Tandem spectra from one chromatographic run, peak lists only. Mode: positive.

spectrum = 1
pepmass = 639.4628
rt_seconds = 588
    247.8301 : 999
    117.0904 : 840
    447.2910 : 759
    380.2455 : 714
    438.2891 : 693
    467.3114 : 645
    244.1663 : 634
    267.1766 : 604
    99.0813 : 595
    186.1244 : 575
    496.3270 : 573
    409.2690 : 528
    305.8749 : 475
    273.1853 : 468
    81.0315 : 440
    621.4200 : 420
    157.1044 : 417
    228.8187 : 391
    302.2149 : 381
    389.2505 : 365
    175.1312 : 334
    525.3535 : 329
    248.1639 : 327
    409.7701 : 325
    563.3782 : 319
    505.3288 : 318
    215.1458 : 312
    467.8090 : 306
    438.7886 : 304
    351.2275 : 289
    286.8611 : 266
    325.2001 : 266
    380.7466 : 256
    337.0995 : 250
    408.2598 : 223
    233.1738 : 220
//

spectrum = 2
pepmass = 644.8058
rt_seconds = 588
    447.2923 : 999
    117.0914 : 868
    267.1775 : 750
    621.4182 : 697
    247.8294 : 623
    380.2493 : 589
    389.2480 : 582
    505.3351 : 542
    81.0314 : 478
    563.3737 : 477
    305.8748 : 448
    215.1456 : 416
    467.3106 : 389
    409.2708 : 382
    331.2105 : 375
    409.7711 : 374
    467.8118 : 361
    248.1640 : 345
    438.7921 : 329
    438.2898 : 317
    175.1334 : 313
    545.3669 : 312
    244.1716 : 304
    157.1211 : 297
    564.3785 : 290
    273.1900 : 285
    186.1232 : 275
    371.2402 : 269
    115.0748 : 265
    233.1758 : 241
    325.2205 : 234
//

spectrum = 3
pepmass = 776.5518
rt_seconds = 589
    117.0922 : 999
    496.3318 : 903
    737.5045 : 844
    563.3721 : 804
    175.1330 : 732
    233.1745 : 722
    447.2978 : 656
    679.4580 : 617
    325.2234 : 613
    87.0433 : 600
    409.2735 : 597
    525.3564 : 583
    554.3716 : 551
    81.0307 : 531
    525.8514 : 521
    438.2900 : 518
    267.1758 : 511
    380.2465 : 495
    621.4233 : 468
    773.5737 : 465
    304.2147 : 452
    99.0808 : 439
    287.1960 : 396
    115.0761 : 382
    438.7847 : 369
    331.2208 : 363
    429.2844 : 356
    186.1277 : 350
    344.9040 : 340
    437.2848 : 333
    641.4391 : 333
    342.9138 : 323
    380.7445 : 323
    468.3119 : 323
    496.8271 : 320
    248.1653 : 317
//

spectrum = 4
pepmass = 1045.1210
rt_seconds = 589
    960.6663 : 999
    961.1684 : 926
    961.6678 : 506
    962.1676 : 256
    960.1384 : 166
    959.6385 : 101
    962.6719 : 72
    1040.6735 : 43
    1041.1838 : 23
    953.2939 : 22
    959.1948 : 22
    960.4634 : 22
//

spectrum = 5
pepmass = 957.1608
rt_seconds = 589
    957.1599 : 999
    679.4604 : 577
    795.5428 : 540
    621.4217 : 531
    87.0442 : 529
    737.4996 : 492
    853.5873 : 397
    563.3777 : 390
    447.2947 : 362
    911.6324 : 326
    117.0911 : 315
    796.5471 : 283
    99.0804 : 275
    505.3397 : 257
    175.1340 : 250
    389.2545 : 242
    680.4717 : 225
    937.1433 : 212
    302.2072 : 202
    912.6392 : 198
    622.4202 : 191
    949.6827 : 170
    954.6817 : 167
    233.1767 : 165
    101.0955 : 158
    936.6368 : 154
    738.5099 : 148
    937.6438 : 146
    854.5868 : 145
    186.1239 : 140
    938.1433 : 139
    115.0766 : 134
    273.1854 : 124
    564.3812 : 124
    81.0303 : 118
    291.2226 : 113
//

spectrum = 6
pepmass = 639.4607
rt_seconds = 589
    380.2438 : 999
    389.2491 : 956
    247.8297 : 876
    175.1337 : 728
    438.2874 : 717
    186.1230 : 712
    447.2941 : 656
    467.3058 : 637
    117.0897 : 633
    505.3320 : 555
    409.2742 : 533
    233.1747 : 498
    496.3322 : 494
    99.0796 : 464
    306.2086 : 462
    248.1683 : 453
    337.1014 : 446
    621.4068 : 444
    244.1669 : 437
    215.1448 : 428
    305.8761 : 407
    351.2238 : 398
    637.4498 : 387
    286.8605 : 382
    331.2085 : 371
    157.1051 : 366
    563.3784 : 364
    87.0461 : 355
    267.1757 : 350
    380.7452 : 335
    81.0310 : 330
    496.8323 : 330
    302.2046 : 323
    108.0851 : 298
    342.2159 : 298
    273.1885 : 294
//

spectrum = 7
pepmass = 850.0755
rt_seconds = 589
    850.0723 : 999
    847.6033 : 440
    847.0910 : 377
    157.1221 : 353
    848.1021 : 225
    827.0826 : 197
    846.5918 : 132
    99.0799 : 128
    826.5818 : 120
    679.4474 : 99
    846.6767 : 99
    846.9155 : 98
    233.1737 : 89
    255.1743 : 86
    337.1047 : 81
    807.5374 : 72
    848.2866 : 66
    87.0478 : 65
    133.0846 : 65
    591.3644 : 65
    277.2169 : 63
    601.3832 : 62
    845.5647 : 62
    760.5136 : 60
    371.2786 : 59
    836.5574 : 56
    359.1250 : 54
    429.2722 : 54
    626.9160 : 54
    741.3961 : 54
    302.0620 : 53
    395.3889 : 53
    427.2648 : 53
    840.2492 : 53
    101.0664 : 51
    117.0963 : 51
//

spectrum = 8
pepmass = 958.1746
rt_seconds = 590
    958.1851 : 999
    795.5461 : 254
    679.4600 : 248
    87.0446 : 235
    505.3336 : 221
    447.2939 : 220
    737.5013 : 216
    621.4193 : 199
    853.5852 : 171
    911.6199 : 170
    563.3772 : 156
    117.0899 : 127
    936.6402 : 126
    955.7020 : 125
    389.2557 : 122
    680.4674 : 115
    937.1497 : 105
    796.5511 : 98
    738.5104 : 95
    854.5965 : 82
    622.4264 : 79
    81.0315 : 74
    203.1283 : 70
    912.6406 : 69
    956.2077 : 67
    913.6386 : 66
    371.2387 : 65
    937.6275 : 60
    954.6826 : 60
    175.1309 : 55
    950.1743 : 53
    429.2870 : 52
    157.1211 : 50
    99.0802 : 49
    503.3252 : 47
    506.3379 : 47
//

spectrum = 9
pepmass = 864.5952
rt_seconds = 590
    864.5961 : 999
    860.5818 : 339
    860.9236 : 247
    861.2593 : 179
    861.6082 : 166
    255.2307 : 135
    862.1207 : 135
    862.6201 : 130
    860.2527 : 117
    101.0721 : 108
    115.0748 : 98
    99.0832 : 84
    229.1136 : 80
    157.1230 : 67
    337.1049 : 64
    861.9445 : 63
    860.6879 : 62
    159.1445 : 60
    581.4127 : 60
    137.1113 : 56
    860.5131 : 53
    862.2523 : 51
    524.8651 : 47
    561.3505 : 47
    117.0910 : 46
    757.0804 : 46
    698.6120 : 45
    291.0607 : 44
    593.2748 : 44
    81.0290 : 42
    463.2954 : 42
    643.9077 : 42
    293.2101 : 40
    839.0308 : 40
    296.2077 : 39
    431.2160 : 39
//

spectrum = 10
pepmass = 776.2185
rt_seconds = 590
    325.2238 : 999
    447.2931 : 927
    737.5071 : 894
    99.0792 : 875
    438.2900 : 791
    525.3511 : 758
    117.0893 : 731
    505.3377 : 724
    267.1786 : 698
    175.1329 : 663
    467.3047 : 648
    389.2486 : 630
    679.4549 : 588
    247.8290 : 562
    612.4142 : 562
    380.7435 : 532
    563.3800 : 516
    496.3289 : 501
    186.1247 : 486
    496.8344 : 475
    612.9189 : 445
    583.8961 : 441
    81.0316 : 437
    621.4229 : 433
    409.7637 : 430
    101.0998 : 422
    506.3361 : 415
    305.8718 : 403
    773.5565 : 400
    583.3989 : 377
    233.1753 : 369
    774.5742 : 358
    215.1454 : 351
    467.8101 : 351
    554.8683 : 351
    157.1041 : 339
//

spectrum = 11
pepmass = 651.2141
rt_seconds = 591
    648.4436 : 999
    648.1081 : 944
    648.7785 : 679
    649.1129 : 287
    337.1043 : 263
    649.4467 : 110
    338.1074 : 53
    647.7640 : 27
//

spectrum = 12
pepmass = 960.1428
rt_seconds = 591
    960.1451 : 999
    958.1885 : 718
    957.6689 : 304
    957.1654 : 267
    87.0441 : 129
    679.4639 : 102
    853.5920 : 92
    937.1400 : 87
    936.6450 : 82
    621.4261 : 78
    563.3800 : 73
    795.5499 : 70
    99.0801 : 68
    737.4958 : 65
    447.2965 : 61
    389.2536 : 58
    911.6279 : 52
    937.6512 : 50
    738.5092 : 49
    956.6998 : 49
    117.0930 : 49
    505.3376 : 47
    680.4712 : 41
    956.2061 : 41
    175.1330 : 36
    622.4235 : 33
    233.1746 : 30
    796.5538 : 30
    912.6357 : 30
    313.1991 : 28
    958.0158 : 27
    429.2791 : 27
    950.1797 : 27
    949.6804 : 26
    157.1232 : 26
    564.3875 : 25
//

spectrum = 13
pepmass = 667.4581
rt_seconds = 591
    667.4531 : 999
    665.9467 : 155
    648.4500 : 135
    365.1377 : 124
    99.0790 : 122
    648.7859 : 116
    665.8000 : 104
    186.1234 : 98
    325.1937 : 94
    648.1125 : 85
    561.3610 : 80
    664.5858 : 80
    331.2239 : 79
    87.0443 : 78
    665.5219 : 78
    467.3079 : 76
    385.2356 : 75
    665.4764 : 73
    505.3362 : 72
    273.1829 : 69
    117.0951 : 68
    155.0648 : 68
    215.1473 : 68
    619.4292 : 67
    386.2391 : 66
    245.1770 : 65
    291.2213 : 65
    100.0838 : 63
    525.3553 : 63
//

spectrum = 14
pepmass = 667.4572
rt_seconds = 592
    667.4563 : 999
    665.9565 : 142
    215.1481 : 94
    117.0895 : 93
    648.4505 : 88
    447.2980 : 86
    648.1102 : 83
    380.2610 : 82
    665.4762 : 79
    621.4216 : 77
    365.1404 : 70
    429.3088 : 61
    99.0789 : 60
    325.1950 : 59
    371.2374 : 58
    409.2754 : 58
    648.7756 : 58
    186.1251 : 58
    337.1031 : 58
    563.3762 : 53
    438.7984 : 51
    664.4711 : 48
    233.1718 : 47
    385.2305 : 47
    247.8244 : 45
//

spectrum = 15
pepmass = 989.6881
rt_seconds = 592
    989.6870 : 999
    987.7122 : 221
    987.2107 : 123
    986.7068 : 117
    986.1992 : 102
    961.1639 : 101
    117.0909 : 65
    902.1010 : 52
    960.6503 : 52
    337.1050 : 48
    563.3802 : 42
    985.7300 : 40
    737.4920 : 35
    911.6241 : 34
    621.4210 : 33
    738.5084 : 32
    101.0966 : 30
    795.5601 : 29
    505.3509 : 28
    961.6846 : 27
    962.1677 : 26
    680.4501 : 26
    852.5470 : 26
    903.1113 : 26
    796.5550 : 25
    784.2122 : 24
    853.5793 : 24
    186.1197 : 23
    987.4249 : 23
    912.6299 : 23
    159.1372 : 22
    561.5337 : 22
    939.3260 : 21
    175.1298 : 20
    591.3680 : 20
    331.2266 : 20
//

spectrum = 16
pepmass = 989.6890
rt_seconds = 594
    989.6893 : 999
    987.7167 : 205
    987.2048 : 155
    986.6962 : 61
    986.2105 : 61
    679.4612 : 39
    389.2524 : 35
    795.5444 : 32
    621.4189 : 28
    988.0004 : 27
    505.3395 : 25
    563.3792 : 25
    985.7059 : 24
    737.5062 : 24
    854.5864 : 23
    961.1696 : 22
    175.1366 : 20
    331.2127 : 20
    738.5014 : 20
    87.0462 : 18
    233.1708 : 17
    337.1080 : 17
    117.0884 : 16
    969.6851 : 16
    970.6764 : 15
    982.6825 : 15
    907.0989 : 15
    960.1431 : 15
    447.2908 : 14
    783.5067 : 14
    904.1134 : 14
    979.7014 : 13
    986.7660 : 13
    911.6288 : 13
//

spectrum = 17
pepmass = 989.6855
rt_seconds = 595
    989.6853 : 999
    987.2083 : 194
    987.7083 : 191
    986.2038 : 45
    986.6956 : 43
    737.4962 : 31
    795.5454 : 27
    621.4222 : 25
    679.4652 : 20
    985.7448 : 20
    853.5882 : 19
    215.1461 : 18
    985.2261 : 17
    99.0815 : 17
    969.6696 : 16
    960.6552 : 16
    337.1036 : 15
    987.8351 : 15
    563.3728 : 14
    986.8583 : 14
    81.0314 : 13
    505.3279 : 13
    331.2072 : 13
    117.0884 : 12
    231.1644 : 11
    273.1874 : 11
    622.4178 : 11
    619.3965 : 11
    985.6459 : 11
    371.2357 : 11
    158.1209 : 11
    447.2888 : 11
    912.6194 : 11
    313.1989 : 10
    564.3834 : 10
    986.4475 : 10
//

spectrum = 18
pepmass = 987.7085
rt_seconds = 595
    987.7078 : 999
    853.5864 : 250
    795.5464 : 228
    679.4584 : 187
    621.4170 : 183
    737.4934 : 179
    505.3427 : 138
    233.1763 : 127
    986.1855 : 126
    960.6567 : 115
    175.1305 : 113
    117.0900 : 112
    680.4649 : 111
    985.7376 : 109
    796.5336 : 105
    983.7438 : 105
    563.3750 : 103
    984.2198 : 95
    985.2308 : 95
    969.6637 : 92
    99.0794 : 89
    797.5560 : 84
    564.4043 : 83
    983.6509 : 83
    912.6322 : 82
    984.7040 : 77
    447.2904 : 75
    622.4172 : 75
    909.6100 : 75
    961.1602 : 75
    970.6652 : 74
    985.6721 : 71
    157.1008 : 69
    503.3138 : 69
    325.2019 : 67
    331.2297 : 63
//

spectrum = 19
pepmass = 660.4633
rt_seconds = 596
    657.4396 : 999
    657.7737 : 958
    658.1097 : 494
    117.0910 : 414
    389.2498 : 320
    99.0798 : 311
    438.2887 : 292
    563.3770 : 257
    658.4521 : 249
    233.1760 : 245
    505.3380 : 243
    467.3104 : 230
    186.1230 : 215
    658.7838 : 200
    445.2803 : 183
    447.2925 : 177
    273.1932 : 162
    438.7955 : 157
    496.3336 : 156
    467.8076 : 151
    244.1667 : 148
    228.8189 : 138
    448.3058 : 138
    81.0308 : 136
    115.0751 : 135
    371.2352 : 133
    561.3623 : 130
    215.1453 : 128
    466.3069 : 124
    387.2383 : 122
    506.3427 : 122
    380.2421 : 119
    87.0469 : 118
    554.3786 : 118
    157.1178 : 115
    525.3457 : 113
//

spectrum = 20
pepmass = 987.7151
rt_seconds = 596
    987.7098 : 999
    911.6307 : 238
    795.5453 : 189
    737.5039 : 170
    447.2942 : 168
    984.7391 : 158
    679.4667 : 156
    563.3782 : 155
    912.6277 : 144
    621.4289 : 130
    986.2040 : 115
    985.2324 : 96
    985.7245 : 88
    853.5839 : 87
    87.0452 : 85
    505.3294 : 85
    99.0802 : 83
    969.6695 : 82
    186.1268 : 72
    902.1157 : 72
    175.1320 : 68
    909.6167 : 68
    389.2530 : 68
    445.2845 : 65
    81.0319 : 64
    157.1221 : 64
    796.5424 : 64
    622.4216 : 62
    157.1052 : 61
    117.0921 : 58
    564.3806 : 56
    302.2145 : 56
    677.4421 : 53
    233.1827 : 52
    101.0714 : 48
    984.2225 : 46
//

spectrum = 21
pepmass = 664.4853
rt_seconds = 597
    117.0913 : 999
    621.4203 : 606
    175.1342 : 522
    447.2930 : 522
    99.0795 : 476
    186.1259 : 466
    81.0300 : 461
    325.2166 : 453
    563.3781 : 444
    505.3340 : 428
    389.2531 : 424
    409.2659 : 405
    438.2906 : 402
    365.1340 : 351
    496.3269 : 343
    380.2455 : 335
    467.3108 : 318
    661.4481 : 314
    267.1795 : 303
    306.2086 : 303
    305.8712 : 295
    244.1644 : 274
    233.1759 : 273
    496.8265 : 267
    467.8121 : 250
    157.1037 : 249
    273.1840 : 244
    439.2937 : 233
    247.8264 : 231
//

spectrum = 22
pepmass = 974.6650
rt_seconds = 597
    974.6706 : 999
    972.6903 : 210
    972.1849 : 159
    117.0921 : 139
    175.1372 : 137
    679.4662 : 127
    115.0747 : 111
    621.4218 : 103
    99.0802 : 92
    360.2505 : 86
    447.2868 : 85
    563.3951 : 85
    302.2049 : 78
    970.6949 : 77
    331.7383 : 76
    737.4958 : 74
    919.2996 : 74
    951.6578 : 73
    619.3958 : 70
    795.5411 : 70
    159.1376 : 68
    349.2601 : 64
    971.6708 : 61
    796.5555 : 58
    313.1990 : 57
    101.0964 : 56
    302.7085 : 56
    853.5968 : 55
    952.6652 : 55
    389.2666 : 54
    505.3542 : 51
    952.1490 : 51
    919.6317 : 50
    806.6143 : 46
    262.1996 : 44
    561.3528 : 44
//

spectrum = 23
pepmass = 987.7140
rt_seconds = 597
    987.7136 : 999
    737.5072 : 278
    986.1918 : 257
    679.4601 : 247
    621.4206 : 243
    795.5481 : 215
    447.2912 : 208
    505.3340 : 202
    563.3860 : 163
    853.5886 : 133
    911.6245 : 120
    99.0809 : 110
    796.5452 : 110
    985.2433 : 105
    87.0453 : 102
    117.0905 : 100
    984.7269 : 92
    389.2495 : 84
    186.1263 : 82
    680.4628 : 82
    985.7325 : 82
    157.1176 : 80
    115.0730 : 75
    912.6409 : 74
    365.1396 : 72
    735.4960 : 69
    302.2131 : 66
    970.6598 : 66
    854.5831 : 65
    738.5058 : 63
    213.1106 : 63
    331.2203 : 61
    966.1550 : 61
    448.2988 : 60
    503.3216 : 60
    719.4933 : 59
//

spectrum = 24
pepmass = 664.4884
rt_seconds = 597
    117.0905 : 999
    563.3780 : 848
    389.2540 : 796
    496.3343 : 653
    438.2852 : 645
    409.2681 : 615
    447.2940 : 605
    99.0816 : 585
    186.1240 : 555
    505.3302 : 540
    87.0451 : 519
    305.8746 : 491
    467.3154 : 475
    331.2077 : 457
    621.4207 : 450
    175.1333 : 434
    438.7873 : 423
    244.1664 : 396
    247.8296 : 396
    371.2370 : 380
    380.2475 : 378
    496.8368 : 375
    81.0321 : 351
    267.1840 : 351
    233.1743 : 293
    313.1972 : 288
    429.2859 : 288
    448.3008 : 280
    525.3538 : 277
//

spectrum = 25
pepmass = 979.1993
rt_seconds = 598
    975.1670 : 999
    975.6700 : 588
    117.0911 : 522
    974.6627 : 454
    976.1600 : 420
    233.1768 : 405
    621.4185 : 293
    175.1302 : 289
    737.5084 : 272
    273.1892 : 229
    853.5887 : 226
    505.3471 : 225
    679.4547 : 225
    563.3721 : 223
    244.1719 : 216
    969.6780 : 199
    331.2338 : 191
    215.1460 : 183
    795.5435 : 179
    186.1250 : 178
    796.5337 : 165
    87.0423 : 156
    534.3755 : 149
    349.2603 : 148
    976.6735 : 145
    447.3167 : 144
    291.2144 : 137
    360.2506 : 135
    389.2771 : 134
    738.4991 : 132
    157.1258 : 122
    302.2126 : 111
    99.0803 : 110
    328.7509 : 106
    159.1369 : 105
    977.6566 : 101
//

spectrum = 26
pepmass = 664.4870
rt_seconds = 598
    117.0912 : 999
    267.1772 : 867
    621.4200 : 810
    447.2909 : 789
    505.3351 : 731
    563.3757 : 730
    99.0803 : 648
    409.2695 : 620
    389.2531 : 597
    438.2906 : 589
    305.8734 : 582
    247.8294 : 555
    186.1236 : 506
    467.3092 : 467
    175.1327 : 427
    81.0308 : 421
    273.1870 : 416
    496.3348 : 402
    233.1792 : 366
    331.2209 : 351
    325.2194 : 347
    564.3799 : 327
    351.2256 : 318
    448.3007 : 317
    101.0954 : 313
    506.3363 : 300
    496.8340 : 295
    248.1644 : 292
    409.7702 : 290
//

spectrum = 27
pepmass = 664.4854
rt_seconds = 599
    447.2951 : 999
    117.0918 : 698
    621.4180 : 674
    438.2877 : 638
    505.3370 : 566
    467.3071 : 564
    325.2216 : 531
    563.3718 : 493
    186.1244 : 457
    409.2672 : 443
    389.2529 : 397
    81.0315 : 385
    267.1753 : 375
    438.7905 : 370
    175.1329 : 355
    305.8710 : 340
    302.2077 : 339
    247.8318 : 338
    273.1842 : 335
    215.1477 : 330
    331.2194 : 312
    448.3002 : 303
    467.8104 : 302
    496.3295 : 300
    525.3508 : 299
    233.1740 : 297
    380.2451 : 276
    99.0803 : 249
    244.1696 : 243
    157.1214 : 229
//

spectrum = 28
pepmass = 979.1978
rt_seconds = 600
    117.0897 : 999
    975.1587 : 672
    175.1325 : 604
    679.4605 : 593
    87.0435 : 574
    974.6652 : 465
    273.1879 : 444
    737.5000 : 438
    975.6716 : 435
    795.5388 : 433
    853.5814 : 422
    233.1744 : 415
    621.4227 : 404
    115.0729 : 399
    505.3382 : 388
    186.1249 : 353
    101.0940 : 340
    389.2520 : 311
    99.0795 : 284
    215.1464 : 271
    244.1654 : 271
    563.3975 : 268
    911.6204 : 250
    159.1356 : 249
    447.3007 : 242
    302.2094 : 240
    976.1675 : 237
    912.6332 : 218
    738.5040 : 210
    157.1219 : 191
    564.3912 : 189
    360.2477 : 186
    969.6658 : 186
    331.7277 : 176
    331.2227 : 170
    976.6842 : 170
//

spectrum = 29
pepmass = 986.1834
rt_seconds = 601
    679.4606 : 999
    853.5825 : 969
    737.4993 : 916
    795.5464 : 871
    986.1851 : 841
    621.4146 : 755
    563.3763 : 648
    505.3331 : 618
    911.6290 : 579
    87.0452 : 574
    965.6639 : 520
    680.4629 : 507
    117.0906 : 504
    796.5381 : 487
    969.6685 : 473
    99.0797 : 459
    738.5063 : 433
    912.6281 : 432
    447.2930 : 402
    854.5916 : 399
    983.7009 : 388
    966.1515 : 317
    389.2473 : 312
    619.4081 : 293
    175.1319 : 279
    970.6701 : 277
    913.6269 : 252
    564.3737 : 249
    506.3401 : 240
    448.2882 : 200
    966.6547 : 195
    503.3193 : 194
    984.1995 : 188
    851.5740 : 186
//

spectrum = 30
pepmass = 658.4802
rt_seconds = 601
    117.0910 : 999
    247.8291 : 796
    409.2666 : 794
    389.2515 : 748
    267.1766 : 737
    438.2886 : 719
    505.3346 : 683
    496.3284 : 662
    186.1231 : 657
    621.4218 : 643
    563.3741 : 533
    81.0305 : 525
    233.1754 : 474
    447.2958 : 464
    467.3117 : 449
    175.1330 : 432
    302.2067 : 420
    99.0816 : 398
    380.2473 : 392
    87.0422 : 361
    305.8713 : 348
    157.1038 : 341
    351.2280 : 325
    157.1242 : 316
    380.7466 : 306
    525.3558 : 293
    506.3418 : 285
    390.2547 : 278
    496.8278 : 278
    244.1624 : 276
    331.2036 : 264
    409.7727 : 259
    429.2839 : 253
    273.1885 : 245
    306.2071 : 245
    487.3200 : 245
//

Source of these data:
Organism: Homo sapiens
MS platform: maXis
Preparation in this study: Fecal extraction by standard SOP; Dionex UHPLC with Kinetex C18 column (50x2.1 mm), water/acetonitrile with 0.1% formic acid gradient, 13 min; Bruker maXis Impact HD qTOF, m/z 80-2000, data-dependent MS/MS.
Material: feces
Data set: Danone fermentation study
Keywords: fecal, fermentation, fermented foods
Repository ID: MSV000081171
